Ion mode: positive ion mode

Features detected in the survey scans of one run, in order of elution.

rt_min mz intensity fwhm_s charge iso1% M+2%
6.17 797.479 5.6e3 3 2 74 -
6.17 805.463 5.4e3 2 2 75 -
6.17 335.189 5.2e3 5 - - -
6.17 619.267 4.7e3 4 - - -
6.17 484.283 4.7e3 3 - - -
6.17 830.516 4.6e3 3 - - -
6.17 459.248 3.7e4 3 1 21 4
6.17 597.282 3.4e4 3 - - -
6.17 497.861 3.3e4 3 - - -
6.17 336.222 3.1e4 3 1 17 -
6.17 507.325 1.7e4 3 2 61 -
6.17 518.732 1.6e4 3 - - -
6.17 564.313 1.6e4 4 1 33 27
6.17 762.978 1.3e4 2 2 70 -
6.17 356.528 1.1e4 3 3 53 -
6.17 598.277 1.0e4 4 1 18 13
6.17 269.163 9.3e3 4 - - -
6.17 557.799 8.1e3 3 2 58 -
6.17 374.189 6.8e3 3 2 34 -
6.17 267.943 6.4e3 3 - - -
6.17 549.304 6.2e3 3 2 71 -
6.17 618.249 6.1e3 3 - - -
6.17 260.159 5.9e3 3 - - -
6.17 526.300 5.8e3 3 2 62 -
6.17 619.258 5.3e3 3 1 30 -
6.17 527.313 4.8e3 3 2 59 -
6.17 457.204 4.8e3 4 - - -
6.18 276.650 2.6e4 3 2 26 -
6.18 301.635 1.7e4 4 2 38 -
6.18 479.325 9.3e3 5 - - -
6.18 318.119 7.2e3 4 - - -
6.18 302.134 6.4e3 3 - - -
6.18 354.229 5.7e3 3 - - -
6.18 665.259 5.5e3 4 1 41 -
6.18 524.299 4.9e3 3 2 43 -
6.18 576.282 5.1e3 3 - - -
6.18 493.793 4.8e3 4 - - -
6.19 426.347 8.4e3 3 - - -
6.19 474.358 6.2e3 3 - - -
6.20 257.210 5.8e3 3 - - -
6.21 586.332 3.9e4 4 1 24 6
6.21 414.336 8.3e3 3 1 30 -
6.22 478.320 1.9e4 2 - - -
6.22 312.645 7.5e3 4 - - -
6.22 103.955 5.9e3 98 - - -
6.22 225.911 4.7e3 8 - - -
6.22 115.963 7.3e3 50 - - -
6.22 99.513 4.8e3 35 - - -
6.22 185.114 4.6e3 3 - - -
6.23 435.286 1.7e4 16 - - -
6.23 475.277 6.5e3 15 - - -
6.23 272.936 5.5e3 7 - - -
6.23 605.547 5.3e3 4 - - -
6.23 165.989 4.7e3 50 - - -
6.23 359.183 4.6e3 3 - - -
6.23 337.273 8.2e3 4 1 24 -
6.23 398.326 6.1e3 4 1 27 -
6.23 272.933 4.9e3 5 - - -
6.24 504.309 3.1e4 3 1 24 -
6.24 124.086 3.0e4 74 - - -
6.24 303.231 1.8e4 3 1 21 -
6.24 90.507 1.4e4 47 - - -
6.24 246.125 6.4e3 5 - - -
6.24 91.505 5.7e3 52 - - -
6.24 98.961 9.1e3 58 - - -
6.25 642.364 2.8e4 3 1 28 7
6.25 796.539 1.1e4 3 1 43 -
6.25 340.658 7.9e3 3 - - -
6.25 642.358 2.7e4 4 1 28 7
6.25 292.655 2.7e4 3 2 30 -
6.26 782.564 1.4e4 2 1 41 -
6.26 336.310 1.3e4 2 - - -
6.26 780.549 8.4e3 2 1 46 -
6.26 808.581 6.3e3 2 - - -
6.26 725.554 6.2e3 1 - - -
6.26 509.264 5.7e3 1 - - -
6.26 291.253 2.1e4 2 - - -
6.26 555.234 1.2e4 2 - - -
6.26 600.352 1.1e4 2 1 27 -
6.26 560.225 7.9e3 2 - - -
6.26 274.605 6.8e3 2 - - -
6.26 151.097 6.6e3 2 - - -
6.26 584.311 6.5e3 1 - - -
6.26 622.197 4.9e3 2 1 35 -
6.26 501.229 4.9e3 2 - - -
6.27 490.225 3.3e4 3 1 25 -
6.27 538.245 2.6e4 2 1 30 -
6.27 357.262 2.4e4 3 1 19 -
6.27 492.740 2.3e4 2 - - -
6.27 718.881 1.9e4 2 2 75 -
6.27 335.278 1.6e4 3 - - -
6.27 484.255 1.5e4 2 2 58 -
6.27 510.215 1.5e4 3 1 36 40
6.27 603.298 1.2e4 2 - - -
6.27 288.600 1.2e4 2 - - -
6.27 484.751 1.0e4 2 2 44 -
6.27 467.208 9.8e3 3 - - -
6.27 238.636 9.7e3 3 2 37 -
6.27 710.890 7.0e3 2 2 65 -
6.27 519.802 6.0e3 2 - - -
6.27 271.984 4.6e3 3 - - -
6.27 436.495 3.3e4 2 - - -
6.27 465.278 2.6e4 2 2 52 -
6.27 472.215 2.2e4 4 - - -
6.27 929.546 2.1e4 3 1 56 25
6.27 476.498 1.6e4 2 - - -
6.27 450.357 1.5e4 3 1 26 -
6.27 431.187 1.3e4 3 1 21 -
6.27 884.470 1.1e4 2 1 41 -
6.27 902.477 8.9e3 2 - - -
6.27 967.505 8.5e3 2 1 43 -
6.27 248.620 6.8e3 3 - - -
6.27 951.534 5.6e3 2 1 40 -
6.27 946.016 4.9e3 2 - - -
6.27 248.139 4.8e3 2 - - -
6.27 963.495 4.7e3 2 - - -
6.28 433.231 3.9e4 3 1 19 -
6.28 393.240 1.5e4 3 1 23 -
6.28 757.469 1.3e4 4 - - -
6.28 353.163 6.1e3 3 - - -
6.28 713.441 3.7e4 3 1 36 8
6.28 513.262 3.2e4 2 2 39 -
6.28 739.904 2.7e4 2 2 75 -
6.28 993.123 1.7e4 2 1 44 -
6.28 731.916 7.9e3 1 2 91 -
6.28 979.576 7.7e3 2 2 115 -
6.28 540.318 5.8e3 1 - - -
6.28 505.780 5.6e3 2 - - -
6.29 472.770 2.5e4 3 - - -
6.29 494.517 2.3e4 2 - - -
6.29 463.763 1.9e4 3 2 37 -
6.29 988.067 1.8e4 2 - - -
6.29 482.737 1.3e4 5 2 38 -
6.29 474.751 9.1e3 2 - - -
6.29 792.425 8.3e3 3 2 79 -
6.29 506.278 7.0e3 3 - - -
6.29 464.777 6.9e3 3 - - -
6.29 136.931 5.9e3 7 - - -
6.29 582.295 5.4e3 2 - - -
6.29 647.434 5.4e3 6 - - -
6.29 971.591 3.0e4 3 1 58 25
6.29 752.943 1.8e4 4 2 71 -
6.29 972.589 1.8e4 3 1 42 -
6.29 660.489 1.8e4 3 1 33 -
6.29 982.628 1.4e4 2 2 61 -
6.29 760.927 9.8e3 3 2 77 -
6.29 745.457 5.2e3 3 2 71 -
6.30 503.278 3.7e4 3 - - -
6.30 990.121 2.1e4 3 - - -
6.30 307.263 2.0e4 3 - - -
6.30 981.630 1.8e4 3 2 121 -
6.30 926.516 1.3e4 4 1 44 22
6.30 837.839 1.0e4 3 3 129 -
6.30 51.022 5.7e3 3 - - -
6.30 523.807 5.7e3 1 - - -
6.31 685.391 8.7e3 3 1 37 -
6.31 832.524 5.6e3 3 3 111 -
6.31 98.985 5.3e3 2 - - -
6.31 997.962 4.7e3 2 3 97 -
6.31 499.581 3.9e4 3 - - -
6.31 478.551 2.1e4 3 - - -
6.31 508.826 2.1e4 4 - - -
6.31 500.984 1.9e4 3 - - -
6.31 507.555 1.3e4 3 - - -
6.31 773.453 9.8e3 3 - - -
6.31 641.362 8.8e3 3 - - -
6.31 993.814 7.6e3 2 - - -
6.31 275.637 6.9e3 3 - - -
6.32 763.263 3.6e4 3 2 89 -
6.32 444.367 3.2e4 3 1 26 -
6.32 771.964 2.7e4 3 2 77 -
6.32 258.643 2.1e4 3 - - -
6.32 522.795 1.5e4 3 - - -
6.32 773.966 1.0e4 3 - - -
6.32 730.404 8.2e3 4 2 65 -
6.32 796.973 7.2e3 3 - - -
6.32 140.544 7.2e3 5 - - -
6.32 763.619 6.2e3 2 - - -
6.32 200.973 5.4e3 7 - - -
6.32 259.661 3.5e4 3 - - -
6.32 267.943 3.3e4 4 - - -
6.32 518.732 1.8e4 5 - - -
6.32 516.049 1.2e4 3 - - -
6.32 159.947 9.2e3 5 - - -
6.32 641.369 8.1e3 3 - - -
6.32 148.533 7.0e3 6 - - -
6.32 681.417 5.6e3 2 3 129 -
6.32 603.410 5.4e3 6 - - -
6.32 374.689 4.7e3 6 - - -
6.33 525.299 2.8e4 4 2 41 -
6.33 269.647 2.6e4 5 2 27 -
6.33 177.958 1.9e4 7 - - -
6.33 485.778 1.5e4 4 - - -
6.33 521.639 1.3e4 4 3 65 -
6.33 291.617 8.7e3 5 - - -
6.33 336.222 7.0e3 5 - - -
6.33 296.056 6.8e3 5 - - -
6.33 298.146 6.4e3 5 - - -
6.33 516.645 5.9e3 4 3 66 -
6.33 774.453 5.7e3 3 2 52 -
